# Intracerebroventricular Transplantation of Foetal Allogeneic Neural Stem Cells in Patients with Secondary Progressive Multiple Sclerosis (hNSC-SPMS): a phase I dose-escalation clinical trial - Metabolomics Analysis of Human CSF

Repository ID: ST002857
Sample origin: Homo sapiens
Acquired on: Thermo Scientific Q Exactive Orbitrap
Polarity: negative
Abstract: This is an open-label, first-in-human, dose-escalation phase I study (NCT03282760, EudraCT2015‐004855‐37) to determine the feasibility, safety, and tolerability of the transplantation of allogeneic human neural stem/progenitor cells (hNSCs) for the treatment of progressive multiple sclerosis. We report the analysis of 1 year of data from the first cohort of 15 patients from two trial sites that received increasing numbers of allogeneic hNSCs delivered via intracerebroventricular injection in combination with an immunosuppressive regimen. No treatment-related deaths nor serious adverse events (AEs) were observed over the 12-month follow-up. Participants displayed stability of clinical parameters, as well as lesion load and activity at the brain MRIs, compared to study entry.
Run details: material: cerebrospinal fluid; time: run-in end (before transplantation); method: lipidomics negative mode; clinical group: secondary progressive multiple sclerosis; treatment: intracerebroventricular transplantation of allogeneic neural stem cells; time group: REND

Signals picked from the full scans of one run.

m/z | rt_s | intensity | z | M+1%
285.026 | 32 | 3.0e4 | - | -
247.031 | 32 | 1.9e4 | - | -
326.926 | 32 | 1.7e4 | - | -
227.094 | 32 | 1.1e4 | - | -
221.093 | 32 | 9.4e3 | - | -
209.067 | 32 | 3.7e4 | - | -
242.038 | 32 | 2.8e4 | - | -
243.036 | 32 | 2.6e4 | - | -
306.183 | 32 | 1.4e4 | - | -
226.028 | 32 | 1.3e4 | - | -
324.925 | 32 | 1.2e4 | - | -
323.927 | 32 | 1.2e4 | - | -
258.125 | 32 | 1.1e4 | - | -
285.136 | 32 | 9.9e3 | - | -
308.931 | 32 | 9.2e3 | - | -
230.130 | 32 | 8.9e3 | - | -
305.031 | 33 | 6.0e4 | - | -
151.013 | 33 | 1.2e4 | - | -
302.162 | 33 | 1.2e4 | - | -
226.061 | 33 | 1.1e4 | - | -
447.083 | 33 | 8.9e3 | - | -
181.035 | 34 | 3.3e4 | - | -
143.990 | 34 | 1.7e4 | - | -
351.016 | 34 | 1.3e4 | - | -
140.071 | 35 | 6.8e4 | - | -
178.087 | 35 | 1.2e4 | - | -
522.083 | 35 | 1.1e4 | - | -
478.974 | 35 | 9.7e3 | - | -
194.129 | 35 | 9.7e3 | - | -
276.147 | 35 | 8.9e3 | - | -
270.079 | 35 | 8.1e3 | - | -
317.977 | 35 | 1.5e4 | - | -
298.177 | 35 | 1.2e4 | - | -
243.135 | 35 | 1.0e4 | - | -
142.050 | 35 | 9.8e3 | - | -
142.040 | 35 | 9.4e3 | - | -
724.984 | 36 | 1.2e4 | - | -
290.151 | 36 | 1.2e4 | - | -
282.042 | 36 | 9.8e3 | - | -
374.045 | 36 | 8.9e3 | - | -
179.118 | 36 | 1.1e4 | - | -
244.109 | 36 | 8.6e3 | - | -
130.086 | 36 | 8.1e3 | - | -
466.112 | 36 | 7.7e3 | - | -
146.035 | 36 | 7.2e3 | - | -
257.141 | 37 | 9.7e3 | - | -
200.903 | 37 | 9.4e3 | - | -
184.117 | 37 | 8.4e3 | - | -
135.044 | 37 | 1.1e4 | - | -
173.092 | 38 | 1.1e4 | - | -
228.114 | 38 | 1.1e4 | - | -
187.062 | 38 | 8.4e3 | - | -
288.182 | 38 | 7.6e3 | - | -
433.019 | 38 | 1.2e4 | - | -
128.034 | 38 | 8.7e3 | - | -
223.376 | 39 | 1.9e4 | - | -
226.029 | 39 | 1.0e4 | - | -
200.093 | 39 | 8.0e3 | - | -
212.104 | 39 | 2.9e4 | - | -
238.969 | 39 | 1.1e4 | - | -
226.156 | 39 | 9.3e3 | - | -
508.121 | 39 | 1.3e4 | - | -
154.106 | 39 | 1.1e4 | - | -
247.145 | 39 | 7.3e3 | - | -
204.940 | 40 | 1.3e4 | - | -
231.114 | 40 | 9.2e3 | - | -
307.040 | 41 | 1.2e5 | 1 | 15
161.893 | 41 | 3.9e4 | - | -
189.124 | 41 | 1.1e4 | - | -
201.103 | 41 | 9.6e3 | - | -
263.140 | 41 | 1.0e4 | - | -
186.078 | 42 | 9.1e3 | - | -
187.062 | 42 | 9.0e3 | - | -
344.039 | 42 | 7.6e3 | - | -
213.078 | 42 | 7.6e3 | - | -
244.155 | 42 | 9.5e3 | - | -
226.108 | 42 | 8.6e3 | - | -
252.172 | 42 | 8.3e3 | - | -
173.117 | 42 | 8.2e3 | - | -
148.087 | 42 | 6.8e3 | - | -
279.147 | 43 | 1.1e4 | - | -
400.998 | 43 | 9.0e3 | - | -
215.140 | 43 | 8.3e3 | - | -
447.082 | 43 | 7.9e3 | - | -
228.114 | 43 | 7.9e3 | - | -
182.101 | 43 | 7.2e3 | - | -
179.071 | 43 | 9.2e3 | - | -
317.162 | 43 | 8.6e3 | - | -
285.136 | 44 | 9.4e3 | - | -
177.085 | 44 | 8.1e3 | - | -
149.071 | 44 | 8.6e4 | - | -
127.086 | 44 | 4.1e4 | - | -
170.093 | 44 | 1.3e4 | - | -
324.193 | 44 | 9.6e3 | - | -
281.187 | 44 | 9.1e3 | - | -
201.124 | 44 | 8.6e3 | - | -
286.934 | 44 | 8.3e3 | - | -
170.072 | 44 | 1.2e4 | - | -
192.958 | 44 | 8.1e3 | - | -
341.208 | 44 | 7.9e3 | - | -
166.974 | 44 | 7.6e3 | - | -
287.161 | 44 | 7.3e3 | - | -
158.892 | 45 | 3.6e4 | - | -
224.104 | 45 | 1.4e4 | - | -
237.144 | 45 | 9.8e3 | - | -
304.167 | 45 | 9.4e3 | - | -
274.131 | 45 | 9.0e3 | - | -
208.097 | 45 | 8.3e3 | - | -
272.151 | 45 | 7.3e3 | - | -
204.903 | 45 | 2.7e4 | - | -
186.067 | 45 | 1.2e4 | - | -
302.162 | 45 | 1.0e4 | - | -
134.046 | 45 | 9.2e3 | - | -
746.137 | 45 | 8.7e3 | - | -
271.228 | 45 | 7.3e3 | - | -
308.198 | 45 | 7.2e3 | - | -
137.071 | 46 | 1.1e5 | - | -
164.082 | 46 | 1.0e5 | 1 | 11
153.102 | 46 | 8.9e4 | - | -
143.045 | 46 | 6.0e4 | - | -
166.061 | 46 | 1.6e4 | - | -
171.077 | 46 | 1.3e4 | - | -
253.120 | 46 | 9.3e3 | - | -
133.051 | 46 | 9.1e3 | - | -
212.093 | 46 | 8.4e3 | - | -
314.163 | 46 | 8.1e3 | - | -
150.066 | 46 | 1.0e5 | - | -
180.113 | 46 | 2.1e4 | - | -
194.129 | 46 | 1.1e4 | - | -
256.120 | 46 | 1.1e4 | - | -
222.088 | 46 | 9.4e3 | - | -
246.136 | 46 | 8.4e3 | - | -
169.061 | 47 | 1.7e4 | - | -
158.035 | 47 | 8.8e3 | - | -
162.893 | 47 | 9.6e4 | - | -
156.894 | 47 | 5.5e4 | - | -
164.895 | 47 | 4.6e4 | - | -
319.178 | 47 | 1.1e4 | - | -
247.145 | 47 | 9.3e3 | - | -
145.051 | 47 | 1.8e4 | - | -
229.156 | 47 | 8.5e3 | - | -
524.136 | 47 | 8.0e3 | - | -
199.098 | 47 | 7.7e3 | - | -
159.067 | 48 | 2.4e4 | - | -
303.183 | 48 | 9.8e3 | - | -
213.078 | 48 | 9.5e3 | - | -
232.155 | 48 | 9.0e3 | - | -
218.104 | 48 | 8.9e3 | - | -
160.892 | 48 | 6.8e4 | - | -
159.893 | 48 | 6.2e4 | - | -
151.070 | 48 | 1.1e4 | - | -
498.094 | 48 | 1.0e4 | - | -
230.130 | 48 | 1.0e4 | - | -
150.074 | 48 | 9.4e3 | - | -
252.172 | 48 | 9.1e3 | - | -
299.151 | 48 | 8.3e3 | - | -
237.044 | 48 | 8.0e3 | - | -
167.082 | 49 | 6.8e4 | - | -
131.035 | 49 | 1.4e4 | - | -
142.040 | 49 | 9.3e3 | - | -
288.147 | 49 | 9.3e3 | - | -
276.147 | 49 | 8.3e3 | - | -
149.060 | 49 | 8.0e3 | - | -
209.093 | 49 | 2.2e4 | - | -
201.904 | 49 | 1.7e4 | - | -
241.119 | 49 | 1.3e4 | - | -
219.088 | 49 | 1.1e4 | - | -
242.104 | 49 | 9.8e3 | - | -
244.109 | 49 | 9.5e3 | - | -
318.995 | 49 | 9.2e3 | - | -
172.051 | 49 | 8.0e3 | - | -
270.216 | 49 | 1.2e4 | - | -
185.129 | 49 | 1.1e4 | - | -
271.167 | 49 | 1.0e4 | - | -
163.050 | 49 | 1.0e4 | - | -
333.193 | 49 | 9.7e3 | - | -
303.147 | 49 | 9.4e3 | - | -
307.178 | 49 | 8.2e3 | - | -
146.071 | 50 | 2.8e4 | - | -
209.104 | 50 | 1.0e4 | - | -
214.108 | 50 | 9.8e3 | - | -
285.136 | 50 | 7.4e3 | - | -
138.066 | 50 | 1.5e4 | - | -
291.147 | 50 | 1.2e4 | - | -
228.114 | 50 | 1.0e4 | - | -
198.077 | 50 | 1.0e4 | - | -
172.087 | 50 | 8.8e3 | - | -
130.040 | 51 | 3.6e4 | - | -
257.240 | 51 | 1.3e4 | - | -
294.183 | 51 | 1.2e4 | - | -
262.120 | 51 | 1.1e4 | - | -
230.093 | 51 | 9.6e3 | - | -
165.077 | 51 | 1.1e4 | - | -
229.119 | 51 | 1.0e4 | - | -
177.086 | 51 | 8.0e3 | - | -
156.077 | 51 | 7.9e3 | - | -
372.066 | 51 | 7.6e3 | - | -
264.952 | 52 | 2.0e4 | - | -
746.138 | 52 | 1.0e4 | - | -
426.022 | 52 | 8.5e3 | - | -
